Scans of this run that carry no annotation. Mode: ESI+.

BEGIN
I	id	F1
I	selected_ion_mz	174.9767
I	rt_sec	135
• 130.036 | 10000
• 141.090 | 3787
• 156.962 | 9323
END

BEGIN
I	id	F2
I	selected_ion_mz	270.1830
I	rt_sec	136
• 109.064 | 1686
• 147.104 | 3164
• 163.037 | 2585
• 180.918 | 346
• 181.038 | 1339
• 184.067 | 1432
• 198.931 | 1548
• 216.943 | 2932
• 220.944 | 1917
• 234.956 | 3440
• 235.925 | 1639
• 246.975 | 2263
• 249.006 | 1108
• 252.965 | 3142
• 253.164 | 10000
END

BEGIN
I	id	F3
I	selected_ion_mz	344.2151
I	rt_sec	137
• 89.060 | 329
• 133.084 | 858
• 163.073 | 312
• 167.085 | 350
• 177.109 | 1110
• 185.083 | 326
• 206.884 | 319
• 276.055 | 301
• 314.045 | 473
• 327.201 | 10000
• 328.206 | 1362
• 329.211 | 420
END

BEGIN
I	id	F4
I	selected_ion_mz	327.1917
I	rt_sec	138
• 89.060 | 5933
• 107.071 | 3333
• 125.095 | 2821
• 133.084 | 10000
• 177.112 | 4614
• 209.150 | 2966
• 213.916 | 3078
• 215.132 | 2930
• 221.140 | 3626
• 267.115 | 2675
• 267.142 | 3114
• 268.071 | 3590
• 283.173 | 5237
• 284.995 | 2784
• 292.091 | 2637
• 294.052 | 3114
• 308.910 | 3921
• 324.899 | 3041
END

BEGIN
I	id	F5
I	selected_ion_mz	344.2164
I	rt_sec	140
• 89.060 | 773
• 133.085 | 1571
• 161.097 | 845
• 177.102 | 542
• 201.141 | 646
• 211.071 | 454
• 212.916 | 439
• 215.101 | 861
• 237.109 | 590
• 239.144 | 702
• 265.168 | 582
• 300.902 | 710
• 303.920 | 829
• 319.038 | 861
• 320.072 | 614
• 326.129 | 662
• 327.201 | 10000
• 328.202 | 2432
END

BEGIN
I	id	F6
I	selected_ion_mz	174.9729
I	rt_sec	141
• 117.034 | 5235
• 124.999 | 5979
• 130.037 | 7010
• 138.961 | 10000
• 151.934 | 8316
• 156.965 | 9719
• 162.006 | 7102
END

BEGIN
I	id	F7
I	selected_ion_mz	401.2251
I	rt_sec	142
• 89.057 | 10000
• 133.083 | 4795
• 145.085 | 3420
• 167.054 | 2632
• 177.106 | 1492
• 189.111 | 5732
• 195.137 | 2368
• 213.158 | 2720
• 215.059 | 1111
• 215.122 | 2573
• 230.880 | 2544
• 263.124 | 2368
• 269.124 | 2632
• 347.202 | 2397
• 351.061 | 2983
• 356.889 | 2896
• 368.389 | 2368
• 399.287 | 1959
END

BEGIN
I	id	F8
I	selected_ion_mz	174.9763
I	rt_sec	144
• 84.043 | 7233
• 135.075 | 5176
• 138.962 | 5319
• 151.985 | 9290
• 156.973 | 10000
END

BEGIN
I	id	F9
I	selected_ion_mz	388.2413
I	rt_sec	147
• 89.061 | 350
• 133.084 | 2001
• 177.112 | 1384
• 207.136 | 398
• 221.133 | 409
• 265.163 | 492
• 283.172 | 343
• 371.226 | 10000
• 372.228 | 1843
END

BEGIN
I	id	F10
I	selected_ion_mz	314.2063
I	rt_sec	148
• 89.060 | 511
• 103.074 | 1267
• 147.103 | 501
• 149.057 | 491
• 177.118 | 371
• 177.194 | 371
• 181.061 | 411
• 215.945 | 406
• 223.057 | 506
• 223.151 | 626
• 247.971 | 351
• 265.151 | 546
• 268.947 | 561
• 279.077 | 421
• 279.242 | 446
• 286.068 | 551
• 297.191 | 10000
• 298.186 | 1793
END

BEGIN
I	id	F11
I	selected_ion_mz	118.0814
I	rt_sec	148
• 99.002 | 1294
• 100.020 | 994
• 118.085 | 10000
END

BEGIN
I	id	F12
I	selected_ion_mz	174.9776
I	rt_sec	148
• 91.125 | 1714
• 115.033 | 8476
• 128.113 | 8096
• 151.936 | 7811
• 156.970 | 7527
• 158.002 | 6572
• 160.989 | 10000
END

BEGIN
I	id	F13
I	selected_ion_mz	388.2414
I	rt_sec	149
• 89.062 | 624
• 133.086 | 1248
• 177.112 | 1815
• 248.118 | 567
• 265.164 | 511
• 304.879 | 583
• 307.103 | 632
• 317.089 | 867
• 327.207 | 1029
• 329.207 | 681
• 332.858 | 859
• 348.116 | 908
• 350.877 | 559
• 362.941 | 745
• 370.881 | 770
• 371.227 | 10000
• 372.234 | 1475
• 386.288 | 681
END

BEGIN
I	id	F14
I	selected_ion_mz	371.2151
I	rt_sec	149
• 133.083 | 5493
• 160.988 | 4860
• 237.027 | 5423
• 239.151 | 3873
• 243.145 | 6550
• 265.167 | 5000
• 269.028 | 4860
• 288.004 | 6406
• 291.122 | 4507
• 312.962 | 2253
• 321.088 | 6406
• 326.883 | 3028
• 327.205 | 10000
• 327.873 | 2393
• 340.002 | 9293
• 355.205 | 3520
• 369.142 | 5773
• 369.188 | 7253
END

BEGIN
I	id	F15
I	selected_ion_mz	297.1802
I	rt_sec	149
• 89.059 | 2780
• 90.072 | 3012
• 98.971 | 2364
• 103.076 | 10000
• 105.081 | 1767
• 131.091 | 1922
• 133.087 | 6283
• 147.099 | 2077
• 191.134 | 2077
• 195.116 | 1792
• 209.135 | 4103
• 214.172 | 2597
• 221.136 | 1429
• 256.709 | 779
• 279.078 | 2234
• 279.176 | 623
END

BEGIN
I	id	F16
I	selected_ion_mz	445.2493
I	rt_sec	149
• 133.084 | 3097
• 135.089 | 3842
• 177.111 | 10000
• 189.110 | 6381
• 195.123 | 2723
• 205.106 | 3581
• 207.124 | 2761
• 215.024 | 2836
• 215.122 | 3022
• 229.073 | 2909
• 239.144 | 3170
• 250.078 | 2761
• 274.841 | 2909
• 362.836 | 3955
• 375.920 | 2798
• 387.216 | 4551
• 398.126 | 2611
• 433.097 | 2984
END

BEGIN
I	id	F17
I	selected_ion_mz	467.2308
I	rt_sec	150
• 183.094 | 4930
• 270.093 | 4930
• 292.826 | 4930
• 296.847 | 5293
• 328.906 | 6159
• 333.959 | 7319
• 358.869 | 4930
• 370.881 | 10000
• 371.220 | 3915
• 373.930 | 6233
• 377.823 | 6596
• 382.063 | 5293
• 410.841 | 3915
• 413.221 | 5219
• 428.861 | 5363
• 447.268 | 3985
• 447.851 | 9133
• 465.290 | 4567
END

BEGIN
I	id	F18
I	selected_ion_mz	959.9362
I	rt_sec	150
• 196.950 | 6286
• 441.083 | 6361
• 492.909 | 4090
• 528.586 | 9084
• 532.200 | 3939
• 558.298 | 10000
• 575.758 | 8181
• 647.116 | 5151
• 652.928 | 6739
• 657.979 | 4015
• 660.440 | 4466
• 784.493 | 7496
• 832.799 | 4015
• 868.204 | 4773
• 902.020 | 6437
• 923.057 | 5076
• 957.990 | 8782
• 958.291 | 3939
END

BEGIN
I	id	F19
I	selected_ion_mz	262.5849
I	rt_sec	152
• 111.050 | 888
• 116.986 | 1490
• 158.985 | 2063
• 171.116 | 2435
• 178.881 | 516
• 181.117 | 1833
• 193.122 | 3296
• 217.082 | 1519
• 227.057 | 1891
• 227.132 | 2722
• 229.124 | 3982
• 235.081 | 2952
• 243.013 | 1748
• 245.129 | 1748
• 251.085 | 10000
• 260.089 | 6104
• 261.045 | 2378
• 261.080 | 1548
END

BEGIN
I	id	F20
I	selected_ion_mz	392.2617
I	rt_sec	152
• 157.120 | 1860
• 191.068 | 1288
• 213.148 | 7095
• 214.130 | 1799
• 223.044 | 1390
• 226.029 | 1370
• 229.145 | 1942
• 251.152 | 1472
• 304.977 | 1923
• 312.835 | 2025
• 332.244 | 10000
• 332.278 | 1268
• 333.247 | 3518
• 334.239 | 1636
• 352.209 | 1411
• 373.180 | 1227
• 375.965 | 1268
• 392.267 | 2126
END

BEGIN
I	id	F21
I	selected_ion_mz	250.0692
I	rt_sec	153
• 97.031 | 2235
• 107.049 | 10000
• 128.020 | 1578
• 133.047 | 1755
• 134.997 | 1985
• 137.029 | 1880
• 142.997 | 2057
• 167.020 | 1595
• 182.995 | 2765
• 185.220 | 1985
• 193.064 | 3510
• 194.059 | 2235
• 194.910 | 2235
• 201.893 | 1525
• 219.018 | 3173
• 225.050 | 1915
• 234.949 | 1702
• 243.083 | 1844
END

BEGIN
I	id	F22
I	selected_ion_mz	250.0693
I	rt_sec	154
• 107.052 | 4295
• 115.035 | 4027
• 154.048 | 1648
• 163.008 | 1506
• 177.005 | 3816
• 184.055 | 5422
• 184.131 | 1394
• 193.061 | 10000
• 193.097 | 1408
• 194.063 | 1577
• 201.006 | 3859
• 202.062 | 1873
• 219.014 | 1830
• 223.074 | 2182
• 231.023 | 1930
• 231.077 | 1267
• 237.025 | 3547
• 239.060 | 1915
END

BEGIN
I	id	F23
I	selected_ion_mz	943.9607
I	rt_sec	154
• 150.097 | 1325
• 289.054 | 1223
• 316.841 | 955
• 390.198 | 1044
• 440.680 | 1223
• 483.184 | 10000
• 484.189 | 3859
• 485.195 | 1923
• 486.187 | 942
• 545.946 | 1910
• 594.350 | 1350
• 758.035 | 1261
• 763.590 | 994
• 772.488 | 1325
• 858.788 | 1312
• 901.651 | 905
• 923.022 | 1848
• 924.657 | 1044
END

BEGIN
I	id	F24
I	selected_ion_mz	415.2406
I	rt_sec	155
• 89.056 | 3542
• 133.086 | 10000
• 145.046 | 1565
• 159.062 | 1655
• 177.112 | 5378
• 178.114 | 2950
• 202.111 | 2086
• 203.107 | 2104
• 216.115 | 1511
• 221.136 | 3489
• 223.153 | 1708
• 236.863 | 1529
• 237.079 | 1492
• 247.065 | 1745
• 323.131 | 1763
• 327.216 | 1961
• 371.229 | 6402
• 413.693 | 1853
END

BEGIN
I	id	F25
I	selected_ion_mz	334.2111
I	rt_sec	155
• 215.127 | 10000
• 216.130 | 1392
END

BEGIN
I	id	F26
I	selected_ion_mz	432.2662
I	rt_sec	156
• 89.061 | 525
• 133.084 | 2708
• 134.087 | 928
• 177.114 | 1013
• 211.012 | 462
• 236.110 | 498
• 255.139 | 514
• 265.163 | 467
• 271.841 | 509
• 285.126 | 435
• 332.855 | 435
• 347.976 | 614
• 388.960 | 467
• 399.247 | 441
• 415.202 | 462
• 415.253 | 10000
• 416.253 | 5581
• 416.305 | 467
END

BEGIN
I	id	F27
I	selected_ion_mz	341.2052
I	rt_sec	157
• 89.061 | 1384
• 103.075 | 5039
• 133.085 | 10000
• 147.103 | 6094
• 163.081 | 901
• 177.111 | 2268
• 191.119 | 603
• 208.100 | 858
• 223.978 | 1079
• 224.896 | 722
• 225.095 | 1019
• 226.967 | 756
• 273.081 | 884
• 292.006 | 688
• 294.982 | 646
• 298.979 | 612
• 323.155 | 637
• 339.220 | 620
END

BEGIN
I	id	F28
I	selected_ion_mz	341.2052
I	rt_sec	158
• 87.045 | 1293
• 89.056 | 1550
• 90.062 | 1454
• 103.074 | 10000
• 133.084 | 4587
• 134.091 | 1615
• 147.107 | 5430
• 148.102 | 2876
• 157.042 | 1470
• 177.110 | 1697
• 235.159 | 1277
• 253.165 | 1131
• 268.081 | 2036
• 276.929 | 1664
• 305.088 | 1115
• 327.086 | 1340
• 339.169 | 1034
• 339.255 | 1131
END

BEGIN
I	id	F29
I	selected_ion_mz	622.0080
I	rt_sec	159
• 170.968 | 4080
• 185.950 | 3618
• 228.907 | 3588
• 245.911 | 3950
• 270.002 | 6282
• 273.116 | 4212
• 292.927 | 3259
• 351.963 | 3850
• 359.139 | 3618
• 393.967 | 10000
• 395.970 | 3193
• 415.978 | 3950
• 453.230 | 3651
• 455.989 | 3684
• 478.000 | 4409
• 535.062 | 3422
• 540.004 | 6976
• 558.020 | 4179
END

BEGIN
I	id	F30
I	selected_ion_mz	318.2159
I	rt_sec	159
• 109.099 | 1005
• 151.081 | 876
• 160.989 | 848
• 181.090 | 848
• 195.139 | 904
• 199.132 | 10000
• 200.132 | 1530
• 200.948 | 821
• 205.102 | 728
• 215.020 | 793
• 215.127 | 830
• 216.141 | 866
• 265.110 | 904
• 269.919 | 1070
• 296.216 | 1281
• 299.100 | 765
• 301.159 | 894
• 309.904 | 756
END

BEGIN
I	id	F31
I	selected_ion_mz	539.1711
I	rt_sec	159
• 175.038 | 8241
• 192.060 | 7938
• 196.952 | 6409
• 255.912 | 8089
• 262.065 | 7328
• 311.089 | 6028
• 331.239 | 6717
• 361.169 | 8930
• 376.800 | 10000
• 387.151 | 7557
• 404.250 | 6487
• 404.498 | 7177
• 428.845 | 9541
• 448.842 | 6182
• 453.965 | 6947
• 511.983 | 6566
• 527.457 | 9002
• 537.234 | 7400
END

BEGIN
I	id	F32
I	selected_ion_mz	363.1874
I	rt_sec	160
• 110.074 | 6149
• 133.062 | 4742
• 139.036 | 4519
• 193.088 | 5038
• 249.062 | 1925
• 250.869 | 2000
• 259.025 | 4815
• 267.041 | 5038
• 273.109 | 4519
• 306.104 | 9708
• 309.068 | 3928
• 311.124 | 10000
• 316.935 | 8740
• 321.177 | 6818
• 335.229 | 3334
• 338.695 | 2963
• 355.675 | 6741
• 361.250 | 6518
END

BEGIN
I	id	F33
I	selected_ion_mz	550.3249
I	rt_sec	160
• 107.073 | 2273
• 125.056 | 1853
• 133.085 | 5302
• 167.067 | 2611
• 177.109 | 2829
• 197.017 | 2431
• 231.054 | 2391
• 240.150 | 1892
• 342.872 | 2233
• 356.982 | 2451
• 442.047 | 2391
• 481.265 | 3526
• 482.259 | 2371
• 514.164 | 3029
• 526.983 | 2511
• 533.316 | 10000
• 534.321 | 3108
• 535.313 | 2092
END

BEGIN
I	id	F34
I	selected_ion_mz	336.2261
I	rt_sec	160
• 184.992 | 1578
• 197.134 | 1826
• 199.133 | 10000
• 200.191 | 1578
• 200.883 | 1445
• 208.161 | 2149
• 217.147 | 4562
• 218.142 | 1768
• 228.902 | 1464
• 240.057 | 1959
• 261.889 | 2224
• 272.882 | 1521
• 277.129 | 1312
• 277.219 | 1426
• 282.877 | 1407
• 289.130 | 2434
• 312.929 | 1331
• 334.231 | 1692
END

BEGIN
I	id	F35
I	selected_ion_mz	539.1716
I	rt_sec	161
• 150.963 | 8015
• 175.037 | 5249
• 181.048 | 9926
• 233.065 | 5104
• 268.129 | 6454
• 277.097 | 5602
• 308.860 | 5390
• 349.224 | 6026
• 354.801 | 8513
• 361.167 | 6454
• 362.163 | 5744
• 376.147 | 5532
• 377.882 | 7019
• 401.160 | 5673
• 445.405 | 6951
• 447.092 | 6026
• 499.382 | 6242
• 507.497 | 10000
END

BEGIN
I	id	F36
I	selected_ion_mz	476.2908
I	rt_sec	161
• 89.058 | 609
• 133.086 | 1058
• 177.114 | 816
• 216.126 | 334
• 221.139 | 1277
• 328.195 | 405
• 371.232 | 336
• 459.280 | 10000
• 460.284 | 1089
• 474.240 | 1040
END

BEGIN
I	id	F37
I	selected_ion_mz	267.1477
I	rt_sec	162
• 89.057 | 337
• 145.060 | 346
• 163.072 | 327
• 187.072 | 1110
• 190.093 | 359
• 204.105 | 417
• 221.116 | 359
• 230.941 | 327
• 245.034 | 334
• 249.111 | 10000
• 249.172 | 484
• 249.206 | 436
• 250.083 | 340
• 250.112 | 937
END

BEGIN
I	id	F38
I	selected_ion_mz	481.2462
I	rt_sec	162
• 177.126 | 9027
• 183.062 | 6990
• 191.068 | 6899
• 213.093 | 8495
• 241.083 | 8139
• 249.134 | 9644
• 250.132 | 9378
• 273.087 | 8319
• 287.100 | 7787
• 289.062 | 8761
• 357.139 | 7346
• 391.238 | 7612
• 421.231 | 9027
• 423.019 | 7431
• 433.461 | 8846
• 447.806 | 7431
• 448.171 | 8139
• 467.801 | 10000
END

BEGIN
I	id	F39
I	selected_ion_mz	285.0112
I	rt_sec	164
• 92.049 | 1096
• 108.043 | 2899
• 123.079 | 534
• 153.166 | 493
• 156.010 | 10000
• 158.007 | 812
• 158.081 | 371
• 163.130 | 644
• 173.994 | 638
• 175.076 | 557
• 177.109 | 499
• 205.027 | 400
• 252.110 | 673
• 258.093 | 528
• 259.014 | 771
• 262.984 | 644
• 267.144 | 644
• 283.151 | 1200
END

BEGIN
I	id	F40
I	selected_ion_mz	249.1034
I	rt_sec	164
• 130.088 | 9008
• 145.016 | 8246
• 146.072 | 6261
• 169.079 | 8931
• 171.082 | 3662
• 186.066 | 5189
• 186.086 | 1908
• 187.009 | 5189
• 187.088 | 1985
• 188.003 | 5269
• 205.087 | 10000
• 206.091 | 7325
• 221.029 | 6486
• 222.111 | 5954
• 225.015 | 1679
• 230.909 | 5115
• 230.974 | 5570
• 232.932 | 4885
END

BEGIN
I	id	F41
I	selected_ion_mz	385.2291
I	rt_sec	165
• 89.060 | 3341
• 90.061 | 1025
• 97.028 | 1320
• 103.076 | 8218
• 117.095 | 1025
• 133.083 | 9357
• 133.107 | 1292
• 147.102 | 10000
• 148.104 | 1239
• 177.111 | 3903
• 181.062 | 1203
• 191.127 | 4349
• 221.138 | 989
• 223.152 | 1123
• 239.150 | 1613
• 297.188 | 1783
• 341.219 | 2300
• 383.199 | 927
END

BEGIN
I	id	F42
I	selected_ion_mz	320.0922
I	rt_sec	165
• 158.999 | 2163
• 167.076 | 2131
• 199.130 | 9277
• 201.143 | 3010
• 219.089 | 2759
• 228.921 | 2571
• 242.077 | 3071
• 247.128 | 2163
• 248.943 | 1881
• 249.113 | 2822
• 254.915 | 1818
• 263.879 | 2131
• 274.042 | 3230
• 296.710 | 2195
• 301.074 | 3730
• 314.102 | 3762
• 318.171 | 2822
• 318.225 | 10000
END

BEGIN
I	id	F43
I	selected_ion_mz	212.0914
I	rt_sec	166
• 91.055 | 8200
• 133.968 | 6638
• 179.141 | 5903
• 189.002 | 9344
• 200.158 | 8772
• 205.993 | 10000
• 207.049 | 5903
END

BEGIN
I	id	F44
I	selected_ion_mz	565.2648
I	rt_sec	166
• 181.084 | 6381
• 205.045 | 4113
• 224.923 | 8085
• 233.122 | 5248
• 240.126 | 4326
• 324.874 | 4682
• 365.193 | 4609
• 389.387 | 7163
• 404.125 | 3830
• 463.253 | 4822
• 472.835 | 6381
• 476.344 | 7163
• 483.021 | 4539
• 486.492 | 5248
• 500.262 | 5744
• 506.963 | 4892
• 547.268 | 4185
• 561.949 | 10000
END

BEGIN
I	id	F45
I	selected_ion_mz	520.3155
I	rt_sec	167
• 87.045 | 352
• 133.083 | 2340
• 177.112 | 2303
• 221.134 | 439
• 248.999 | 342
• 283.172 | 423
• 299.908 | 395
• 309.189 | 373
• 327.206 | 775
• 459.285 | 535
• 489.551 | 383
• 498.495 | 554
• 498.605 | 364
• 503.307 | 10000
• 504.307 | 3448
• 505.309 | 573
• 507.497 | 961
• 508.028 | 448
END

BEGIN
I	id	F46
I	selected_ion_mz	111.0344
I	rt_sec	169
• 76.975 | 559
• 79.014 | 3540
• 88.023 | 10000
• 97.029 | 6831
• 99.013 | 5869
• 100.031 | 3137
END

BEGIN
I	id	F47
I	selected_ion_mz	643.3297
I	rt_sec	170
• 265.104 | 6724
• 290.170 | 6471
• 315.332 | 9079
• 349.965 | 6977
• 392.899 | 6390
• 393.300 | 6137
• 402.135 | 10000
• 412.954 | 8240
• 414.070 | 7649
• 423.468 | 6223
• 434.483 | 6223
• 519.440 | 7062
• 567.960 | 8407
• 568.149 | 6390
• 581.329 | 6810
• 582.843 | 5884
• 605.838 | 6977
• 623.374 | 6137
END

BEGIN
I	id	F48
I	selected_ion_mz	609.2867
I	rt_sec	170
• 277.096 | 2253
• 305.102 | 5046
• 311.191 | 2388
• 331.952 | 2612
• 347.060 | 4324
• 389.188 | 4054
• 411.172 | 3288
• 427.828 | 4818
• 446.157 | 2658
• 533.216 | 2297
• 535.103 | 2882
• 543.030 | 3919
• 554.493 | 3064
• 570.480 | 2973
• 588.069 | 2388
• 592.164 | 2929
• 605.631 | 5317
• 607.236 | 10000
END

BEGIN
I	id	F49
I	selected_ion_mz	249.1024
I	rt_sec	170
• 128.062 | 10000
• 137.052 | 2061
• 159.079 | 4502
• 170.079 | 3970
• 173.112 | 993
• 187.075 | 5495
• 194.971 | 8931
• 198.060 | 4352
• 199.078 | 6490
• 200.079 | 6564
• 204.073 | 5876
• 219.073 | 7941
• 220.117 | 8470
• 226.919 | 6257
• 231.009 | 2290
• 232.963 | 4502
• 247.206 | 2061
END

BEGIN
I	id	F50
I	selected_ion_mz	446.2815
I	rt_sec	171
• 89.059 | 608
• 103.074 | 1327
• 104.078 | 306
• 133.085 | 2011
• 147.102 | 1454
• 177.112 | 1520
• 191.126 | 522
• 209.135 | 313
• 221.139 | 406
• 235.172 | 322
• 327.210 | 312
• 429.271 | 10000
• 430.274 | 2217
• 431.286 | 549
END

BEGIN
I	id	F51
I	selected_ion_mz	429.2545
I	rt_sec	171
• 89.059 | 3240
• 90.064 | 769
• 103.074 | 10000
• 133.085 | 8704
• 147.102 | 9092
• 177.111 | 4530
• 178.113 | 860
• 191.128 | 2587
• 221.136 | 1630
• 222.136 | 782
• 235.151 | 1049
• 265.156 | 1252
• 297.192 | 1036
• 327.197 | 951
• 341.223 | 873
• 385.246 | 1525
• 405.251 | 756
• 427.162 | 678
END

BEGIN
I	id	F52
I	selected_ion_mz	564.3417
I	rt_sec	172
• 87.041 | 311
• 89.059 | 465
• 117.093 | 391
• 133.085 | 1300
• 177.113 | 1015
• 265.168 | 355
• 317.127 | 627
• 327.202 | 373
• 415.253 | 317
• 505.130 | 364
• 517.623 | 320
• 547.333 | 10000
• 548.334 | 2315
• 549.334 | 625
END

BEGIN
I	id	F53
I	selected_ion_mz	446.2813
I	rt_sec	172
• 89.058 | 732
• 103.075 | 1693
• 133.085 | 2362
• 147.098 | 943
• 177.112 | 891
• 191.130 | 336
• 192.136 | 393
• 385.252 | 318
• 429.269 | 10000
• 430.273 | 2216
• 444.171 | 914
END

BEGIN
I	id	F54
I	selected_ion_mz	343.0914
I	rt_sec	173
• 99.007 | 500
• 140.050 | 510
• 155.071 | 409
• 163.079 | 484
• 180.993 | 474
• 181.048 | 10000
• 182.055 | 1085
• 187.076 | 404
• 199.063 | 595
• 200.060 | 409
• 213.158 | 610
• 238.017 | 388
• 241.039 | 388
• 249.091 | 394
• 282.146 | 500
• 317.207 | 429
• 325.093 | 399
• 341.196 | 1075
END

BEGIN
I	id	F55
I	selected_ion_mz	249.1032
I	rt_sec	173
• 97.027 | 2852
• 117.076 | 1875
• 129.069 | 3125
• 146.071 | 4140
• 157.063 | 3635
• 159.082 | 10000
• 175.089 | 1797
• 176.090 | 3164
• 187.074 | 2343
• 189.119 | 3749
• 200.071 | 3867
• 203.066 | 8402
• 205.087 | 5978
• 218.094 | 4376
• 221.117 | 2304
• 231.100 | 5819
• 232.090 | 3087
• 232.132 | 2070
END

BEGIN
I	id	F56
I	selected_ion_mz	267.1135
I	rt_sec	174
• 86.101 | 401
• 152.063 | 430
• 159.078 | 643
• 161.094 | 323
• 167.073 | 441
• 170.078 | 327
• 171.078 | 522
• 183.023 | 312
• 187.073 | 849
• 189.089 | 327
• 203.068 | 423
• 219.097 | 680
• 221.158 | 386
• 234.086 | 334
• 249.113 | 10000
• 250.116 | 1801
• 257.086 | 632
END

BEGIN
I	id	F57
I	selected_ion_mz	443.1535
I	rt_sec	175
• 103.038 | 6765
• 168.077 | 10000
• 203.157 | 4339
• 211.027 | 5588
• 229.124 | 4632
• 248.971 | 6101
• 309.045 | 3235
• 312.159 | 3971
• 312.200 | 7134
• 331.212 | 3235
• 357.921 | 3677
• 378.841 | 7426
• 411.002 | 6545
• 417.134 | 4704
• 424.265 | 3749
• 425.896 | 4704
• 427.866 | 4412
• 433.193 | 6177
END

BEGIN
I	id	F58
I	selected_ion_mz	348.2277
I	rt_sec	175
• 97.100 | 2939
• 151.043 | 1554
• 157.138 | 1537
• 185.078 | 997
• 203.131 | 1013
• 215.129 | 10000
• 229.143 | 1961
• 230.145 | 1655
• 253.083 | 980
• 253.115 | 2180
• 267.921 | 845
• 278.131 | 1487
• 308.911 | 1301
• 319.087 | 1707
• 322.906 | 1149
• 328.903 | 963
• 336.066 | 1301
• 337.138 | 1791
END

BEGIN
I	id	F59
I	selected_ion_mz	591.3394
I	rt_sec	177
• 89.057 | 1855
• 123.048 | 2154
• 133.086 | 8682
• 134.091 | 2665
• 159.065 | 2196
• 177.111 | 10000
• 195.027 | 2069
• 221.136 | 1813
• 241.907 | 2261
• 263.124 | 1898
• 327.199 | 2773
• 373.027 | 1792
• 429.084 | 1962
• 464.501 | 2987
• 547.322 | 2004
• 552.159 | 2282
• 566.608 | 2388
• 583.877 | 1792
END

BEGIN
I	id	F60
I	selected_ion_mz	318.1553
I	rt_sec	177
• 89.062 | 5889
• 107.050 | 10000
• 123.022 | 3908
• 125.094 | 4263
• 153.134 | 3756
• 161.051 | 2792
• 167.072 | 4771
• 175.072 | 3908
• 177.109 | 4874
• 181.056 | 2792
• 205.030 | 3349
• 221.093 | 2842
• 262.084 | 5279
• 282.157 | 3401
• 287.944 | 4924
• 294.910 | 3095
• 296.031 | 3908
• 298.911 | 3349
END

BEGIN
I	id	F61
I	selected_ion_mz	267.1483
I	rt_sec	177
• 145.063 | 743
• 175.055 | 4016
• 183.983 | 446
• 209.111 | 2528
• 212.971 | 3384
• 213.918 | 3272
• 223.077 | 6134
• 226.027 | 3346
• 245.956 | 3161
• 249.116 | 10000
• 250.919 | 2638
• 250.980 | 1933
END

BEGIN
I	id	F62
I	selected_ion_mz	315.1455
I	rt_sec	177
• 129.052 | 5097
• 149.063 | 10000
• 149.094 | 3653
• 161.058 | 3893
• 188.099 | 5866
• 196.036 | 4951
• 219.106 | 3799
• 233.065 | 4280
• 258.907 | 4567
• 261.029 | 3991
• 275.085 | 6921
• 277.089 | 4808
• 281.194 | 3558
• 283.090 | 4472
• 293.144 | 9472
• 297.098 | 4857
• 299.101 | 3460
• 302.087 | 6537
END

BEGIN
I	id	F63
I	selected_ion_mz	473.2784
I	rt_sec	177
• 89.059 | 3552
• 90.060 | 763
• 103.075 | 10000
• 104.076 | 1286
• 117.090 | 1133
• 131.067 | 1508
• 133.085 | 9968
• 147.101 | 8005
• 148.103 | 1388
• 177.112 | 5679
• 191.128 | 3929
• 221.138 | 1900
• 235.152 | 715
• 254.169 | 630
• 283.177 | 1018
• 327.203 | 848
• 385.241 | 874
• 429.271 | 1393
END

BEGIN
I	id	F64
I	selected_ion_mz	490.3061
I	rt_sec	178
• 89.055 | 538
• 89.070 | 307
• 103.074 | 4162
• 133.085 | 3265
• 147.101 | 1547
• 177.111 | 2567
• 191.131 | 416
• 207.099 | 411
• 221.140 | 404
• 235.159 | 470
• 283.180 | 364
• 341.216 | 427
• 353.212 | 386
• 473.297 | 10000
• 473.364 | 386
• 474.299 | 2168
• 474.344 | 409
• 475.299 | 569
END

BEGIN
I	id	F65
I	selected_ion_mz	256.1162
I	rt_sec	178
• 159.017 | 3209
• 171.000 | 4731
• 190.050 | 4363
• 190.085 | 4814
• 198.121 | 2797
• 217.922 | 4197
• 222.197 | 3292
• 229.098 | 4363
• 233.068 | 10000
• 234.117 | 4814
• 234.271 | 576
• 236.949 | 3951
• 237.017 | 3416
• 238.933 | 3127
• 239.085 | 3209
• 248.087 | 4363
• 248.118 | 4363
• 251.080 | 6378
END

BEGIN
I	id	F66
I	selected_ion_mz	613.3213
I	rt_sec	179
• 167.067 | 7786
• 209.079 | 7701
• 309.168 | 6393
• 321.168 | 7454
• 338.108 | 7701
• 362.997 | 9915
• 390.951 | 7130
• 397.781 | 7130
• 418.184 | 10000
• 430.312 | 6636
• 449.821 | 6883
• 468.003 | 8441
• 498.332 | 7292
• 500.436 | 7786
• 501.490 | 7049
• 566.786 | 7049
• 571.195 | 6555
• 601.630 | 6146
END

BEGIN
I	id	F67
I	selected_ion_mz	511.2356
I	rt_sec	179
• 155.068 | 2068
• 181.050 | 10000
• 199.056 | 3101
• 223.930 | 1943
• 225.119 | 1622
• 248.918 | 1550
• 252.092 | 1676
• 267.156 | 2085
• 277.111 | 1658
• 277.962 | 2495
• 281.101 | 1907
• 450.842 | 2246
• 485.220 | 1569
• 498.597 | 3457
• 499.016 | 1943
• 499.501 | 1604
• 507.498 | 5205
• 509.255 | 8076
END

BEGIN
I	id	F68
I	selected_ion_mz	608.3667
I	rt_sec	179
• 117.068 | 2947
• 233.047 | 4009
• 248.106 | 3140
• 249.042 | 6377
• 329.403 | 6328
• 352.887 | 3188
• 365.140 | 3479
• 385.109 | 3623
• 398.799 | 3623
• 443.368 | 4106
• 444.353 | 3525
• 508.681 | 5024
• 556.844 | 3091
• 563.170 | 10000
• 587.536 | 5747
• 591.401 | 3188
• 605.303 | 2803
• 606.233 | 5171
END

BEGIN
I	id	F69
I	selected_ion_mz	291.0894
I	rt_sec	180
• 98.977 | 6011
• 116.989 | 3049
• 137.066 | 10000
• 175.979 | 3364
• 190.011 | 4126
• 205.122 | 2197
• 223.191 | 2690
• 229.074 | 3005
• 238.076 | 4438
• 255.033 | 3723
• 260.294 | 5112
• 260.915 | 4351
• 261.053 | 3452
• 270.922 | 3408
• 273.081 | 4216
• 282.112 | 6548
• 284.069 | 4797
• 291.093 | 8115
END

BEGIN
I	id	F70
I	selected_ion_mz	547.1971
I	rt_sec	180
• 193.015 | 5716
• 282.952 | 6426
• 296.193 | 5974
• 317.093 | 6233
• 361.899 | 6561
• 391.127 | 4739
• 429.489 | 7336
• 447.851 | 6884
• 460.099 | 4871
• 466.874 | 5065
• 489.482 | 5390
• 490.788 | 5000
• 501.189 | 5845
• 514.179 | 5974
• 536.979 | 5522
• 542.246 | 10000
• 545.197 | 5065
• 545.239 | 7207
END

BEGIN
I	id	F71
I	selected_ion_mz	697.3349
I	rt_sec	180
• 224.145 | 5966
• 225.092 | 6051
• 245.075 | 7309
• 248.145 | 10000
• 277.081 | 6217
• 444.843 | 6217
• 480.221 | 7561
• 486.166 | 5377
• 500.783 | 5966
• 514.739 | 8149
• 527.711 | 5544
• 540.776 | 5040
• 568.769 | 6891
• 590.273 | 5211
• 605.283 | 5211
• 611.830 | 6554
• 619.670 | 8320
• 638.171 | 6303
END

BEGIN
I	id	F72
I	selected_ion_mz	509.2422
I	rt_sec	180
• 139.050 | 2882
• 170.976 | 3212
• 181.050 | 6486
• 188.028 | 2731
• 203.054 | 2731
• 221.052 | 3032
• 232.945 | 2702
• 270.081 | 3092
• 310.910 | 2762
• 318.881 | 2942
• 325.086 | 2762
• 365.085 | 2942
• 384.778 | 3003
• 387.819 | 2882
• 424.476 | 2913
• 448.856 | 3483
• 451.254 | 7175
• 507.496 | 10000
END

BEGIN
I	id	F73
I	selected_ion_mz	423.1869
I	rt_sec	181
• 151.074 | 600
• 163.073 | 451
• 167.069 | 10000
• 168.071 | 566
• 177.089 | 553
• 179.068 | 657
• 181.086 | 630
• 187.075 | 440
• 193.087 | 2734
• 194.091 | 316
• 195.100 | 515
• 205.085 | 332
• 233.117 | 370
• 251.129 | 646
• 355.153 | 2720
• 387.177 | 1680
• 405.190 | 3120
• 407.196 | 311
END

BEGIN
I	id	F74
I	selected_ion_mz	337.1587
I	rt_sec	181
• 89.058 | 3868
• 133.086 | 6619
• 152.059 | 4015
• 166.091 | 4089
• 169.092 | 3234
• 177.106 | 7547
• 181.083 | 3273
• 204.981 | 3644
• 209.017 | 3273
• 224.065 | 3383
• 240.084 | 10000
• 261.034 | 4460
• 282.044 | 3234
• 284.177 | 3124
• 288.099 | 4387
• 289.078 | 4089
• 315.153 | 3605
• 318.194 | 4499
END

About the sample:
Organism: Homo sapiens
Mass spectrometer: maXis
Preparation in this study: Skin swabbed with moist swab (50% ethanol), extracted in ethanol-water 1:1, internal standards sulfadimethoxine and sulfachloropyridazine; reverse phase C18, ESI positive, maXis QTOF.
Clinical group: healthy
Extract: ethanol-water 1:1
Method: C18 reverse phase, ESI positive, maXis
Material: facial skin swab
Data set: Shiseido skin samples
Tags: skin, beauty products
Repository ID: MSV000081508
